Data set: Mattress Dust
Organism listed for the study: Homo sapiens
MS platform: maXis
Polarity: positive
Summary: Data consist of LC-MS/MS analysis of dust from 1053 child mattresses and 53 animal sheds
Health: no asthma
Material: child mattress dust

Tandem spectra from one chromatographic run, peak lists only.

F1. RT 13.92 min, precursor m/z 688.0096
117.090 / 0.640
197.225 / 0.872
313.308 / 1.000
349.185 / 0.444
639.382 / 0.428

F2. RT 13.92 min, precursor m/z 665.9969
197.224 / 0.946
255.268 / 0.869
313.312 / 1.000

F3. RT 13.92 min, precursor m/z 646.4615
644.087 / 0.043
644.429 / 0.074
644.766 / 0.043
646.461 / 1.000

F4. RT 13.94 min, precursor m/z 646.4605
429.287 / 0.018
644.092 / 0.028
644.429 / 0.048
644.762 / 0.018
646.460 / 1.000

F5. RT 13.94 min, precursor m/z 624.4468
622.973 / 0.046
623.517 / 0.070
624.447 / 1.000
624.519 / 0.082

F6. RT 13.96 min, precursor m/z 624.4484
333.183 / 0.029
624.448 / 1.000

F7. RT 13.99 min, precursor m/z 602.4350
600.077 / 0.105
600.406 / 0.121
602.436 / 1.000

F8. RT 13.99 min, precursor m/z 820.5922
269.285 / 0.983
820.583 / 1.000

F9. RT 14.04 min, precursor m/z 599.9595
600.068 / 1.000

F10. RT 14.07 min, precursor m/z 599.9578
197.228 / 1.000
289.163 / 0.940

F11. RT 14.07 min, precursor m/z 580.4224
580.422 / 1.000

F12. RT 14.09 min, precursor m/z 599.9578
313.310 / 1.000

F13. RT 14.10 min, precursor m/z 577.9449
507.354 / 1.000

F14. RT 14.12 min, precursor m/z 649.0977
646.462 / 0.897
646.963 / 1.000
647.464 / 0.355
649.099 / 0.280

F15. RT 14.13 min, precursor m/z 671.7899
327.327 / 0.044
648.765 / 0.037
649.097 / 0.066
668.474 / 0.712
668.975 / 1.000
669.478 / 0.592
669.563 / 0.259
669.978 / 0.383

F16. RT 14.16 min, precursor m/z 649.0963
646.463 / 1.000
646.962 / 0.935
647.464 / 0.406
649.099 / 0.214

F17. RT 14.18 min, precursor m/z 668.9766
158.964 / 0.099
177.111 / 0.075
226.952 / 0.383
668.978 / 1.000
